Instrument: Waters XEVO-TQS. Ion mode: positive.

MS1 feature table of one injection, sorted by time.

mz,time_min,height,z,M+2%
132.951,5.56,2.7e6,-,-
176.346,5.56,2.6e6,-,-
88.595,5.56,2.4e6,-,-
288.867,5.56,2.2e6,-,-
192.219,5.56,2.1e6,-,-
147.416,5.58,2.8e6,-,-
163.545,5.58,2.8e6,-,-
121.942,5.58,2.7e6,-,-
132.759,5.58,2.5e6,-,-
226.526,5.58,2.3e6,-,-
133.207,5.58,2.2e6,-,-
142.871,5.60,2.5e6,-,-
134.871,5.60,2.5e6,-,-
87.059,5.60,2.0e6,-,-
207.005,5.60,1.8e6,-,-
148.312,5.61,3.7e6,-,-
175.642,5.61,2.6e6,-,-
147.992,5.61,1.8e6,-,-
129.814,5.63,3.1e6,-,-
256.545,5.63,2.4e6,-,-
239.007,5.63,2.3e6,-,-
179.162,5.63,2.3e6,-,-
130.262,5.63,2.3e6,-,-
178.074,5.63,2.3e6,-,-
124.950,5.63,2.2e6,-,-
194.716,5.63,1.7e6,-,-
173.018,5.65,3.7e6,-,-
128.022,5.65,3.6e6,-,-
256.929,5.65,3.4e6,-,-
172.570,5.65,2.6e6,-,-
121.686,5.65,2.6e6,-,-
194.908,5.65,2.4e6,-,-
137.623,5.65,2.3e6,-,-
116.885,5.66,3.4e6,-,-
147.352,5.66,3.0e6,-,-
256.673,5.66,2.9e6,-,-
189.723,5.66,2.8e6,-,-
190.299,5.66,2.8e6,-,-
207.133,5.66,2.7e6,-,-
119.446,5.66,2.5e6,-,-
134.935,5.66,2.4e6,-,-
122.134,5.66,2.3e6,-,-
117.141,5.66,2.1e6,-,-
120.470,5.66,2.0e6,-,-
179.098,5.66,1.9e6,-,-
288.931,5.66,1.8e6,-,-
227.294,5.68,3.0e6,-,-
174.298,5.68,2.9e6,-,-
238.943,5.68,2.6e6,-,-
132.631,5.68,2.5e6,-,-
124.758,5.68,2.0e6,-,-
142.743,5.70,2.5e6,-,-
111.061,5.70,2.2e6,-,-
175.706,5.71,3.2e6,-,-
116.821,5.71,2.8e6,-,-
452.976,5.71,2.8e6,-,-
139.671,5.71,2.7e6,-,-
189.595,5.73,3.2e6,-,-
190.235,5.73,2.7e6,-,-
228.766,5.73,2.3e6,-,-
256.865,5.73,2.3e6,-,-
121.878,5.75,2.9e6,-,-
166.681,5.75,2.4e6,-,-
139.799,5.75,2.2e6,-,-
139.287,5.75,2.2e6,-,-
739.975,5.76,3.7e6,-,-
60.433,5.76,3.2e6,-,-
739.783,5.76,3.1e6,-,-
238.815,5.76,2.4e6,-,-
121.814,5.78,3.2e6,-,-
666.497,5.78,2.9e6,-,-
666.689,5.78,2.9e6,-,-
164.313,5.78,2.7e6,-,-
75.346,5.78,2.7e6,-,-
120.406,5.78,2.7e6,-,-
666.817,5.78,2.6e6,-,-
194.652,5.78,2.2e6,-,-
178.138,5.78,2.2e6,-,-
194.780,5.80,2.6e6,-,-
142.935,5.80,2.6e6,-,-
124.630,5.80,2.3e6,-,-
228.830,5.80,2.2e6,-,-
124.822,5.80,2.2e6,-,-
138.135,5.80,2.0e6,-,-
116.565,5.80,2.0e6,-,-
165.081,5.80,1.8e6,-,-
132.695,5.81,2.9e6,-,-
288.547,5.81,2.5e6,-,-
110.805,5.81,2.1e6,-,-
129.878,5.83,3.2e6,-,-
194.908,5.83,3.2e6,-,-
194.972,5.83,2.9e6,-,-
189.403,5.83,2.8e6,-,-
143.063,5.83,2.7e6,-,-
132.055,5.83,2.4e6,-,-
137.943,5.83,2.3e6,-,-
176.218,5.83,2.2e6,-,-
189.979,5.85,3.8e6,-,-
147.992,5.85,2.7e6,-,-
175.770,5.85,2.7e6,-,-
137.879,5.85,2.7e6,-,-
130.134,5.85,2.6e6,-,-
218.397,5.85,2.5e6,-,-
132.759,5.85,2.5e6,-,-
125.078,5.85,2.5e6,-,-
192.987,5.85,2.4e6,-,-
256.545,5.85,2.4e6,-,-
190.107,5.86,3.5e6,-,-
142.807,5.86,3.1e6,-,-
122.070,5.86,2.8e6,-,-
178.202,5.86,2.7e6,-,-
148.056,5.86,2.6e6,-,-
88.723,5.86,2.1e6,-,-
121.238,5.88,3.3e6,-,-
190.171,5.88,3.2e6,-,-
137.495,5.88,2.9e6,-,-
139.671,5.88,2.6e6,-,-
217.181,5.88,2.6e6,-,-
175.834,5.88,2.5e6,-,-
116.757,5.88,2.4e6,-,-
139.927,5.88,2.4e6,-,-
183.771,5.88,2.3e6,-,-
256.417,5.88,2.2e6,-,-
149.528,5.90,3.5e6,-,-
127.958,5.90,3.0e6,-,-
142.551,5.90,2.9e6,-,-
195.036,5.90,2.6e6,-,-
288.739,5.90,2.6e6,-,-
164.377,5.90,2.0e6,-,-
133.015,5.92,3.4e6,-,-
175.386,5.92,3.3e6,-,-
117.013,5.92,3.2e6,-,-
142.743,5.92,3.1e6,-,-
184.091,5.92,3.0e6,-,-
149.464,5.92,3.0e6,-,-
216.605,5.92,2.9e6,-,-
256.609,5.92,2.8e6,-,-
202.716,5.92,2.8e6,-,-
288.931,5.92,2.5e6,-,-
138.007,5.92,2.4e6,-,-
134.935,5.92,2.4e6,-,-
272.674,5.92,2.3e6,-,-
179.034,5.92,2.1e6,-,-
119.510,5.93,3.2e6,-,-
116.629,5.93,3.0e6,-,-
177.306,5.93,2.9e6,-,-
86.803,5.93,2.7e6,-,-
116.693,5.93,2.5e6,-,-
147.352,5.93,2.5e6,-,-
162.073,5.93,2.1e6,-,-
238.751,5.93,1.9e6,-,-
114.901,5.93,1.8e6,-,-
129.814,5.95,2.9e6,-,-
178.842,5.95,2.6e6,-,-
783.947,5.95,2.5e6,-,-
189.595,5.95,2.3e6,-,-
217.245,5.95,2.2e6,-,-
177.370,5.95,2.1e6,-,-
137.687,5.95,2.1e6,-,-
256.993,5.97,2.8e6,-,-
130.198,5.97,2.7e6,-,-
129.622,5.97,2.0e6,-,-
216.925,5.98,3.6e6,-,-
202.844,5.98,2.3e6,-,-
142.871,5.98,2.2e6,-,-
191.579,6.00,3.3e6,-,-
133.079,6.00,3.1e6,-,-
88.979,6.00,3.0e6,-,-
172.634,6.00,2.9e6,-,-
139.351,6.00,2.6e6,-,-
228.702,6.00,2.3e6,-,-
132.503,6.00,2.3e6,-,-
184.027,6.00,2.0e6,-,-
228.766,6.02,3.0e6,-,-
256.801,6.02,2.8e6,-,-
206.685,6.02,2.6e6,-,-
121.686,6.02,2.6e6,-,-
124.886,6.02,2.5e6,-,-
161.625,6.02,2.4e6,-,-
219.358,6.02,2.1e6,-,-
191.707,6.03,3.6e6,-,-
176.026,6.03,3.5e6,-,-
134.487,6.03,2.9e6,-,-
709.893,6.03,2.3e6,-,-
175.514,6.03,1.9e6,-,-
164.313,6.05,3.5e6,-,-
98.388,6.05,3.5e6,-,-
129.750,6.05,2.9e6,-,-
175.642,6.05,2.7e6,-,-
256.865,6.05,2.3e6,-,-
195.036,6.07,2.6e6,-,-
128.278,6.07,2.6e6,-,-
133.143,6.07,2.1e6,-,-
189.915,6.08,3.3e6,-,-
132.887,6.08,2.5e6,-,-
206.813,6.08,2.3e6,-,-
184.155,6.08,2.2e6,-,-
184.283,6.10,2.7e6,-,-
257.057,6.10,2.4e6,-,-
139.735,6.10,2.4e6,-,-
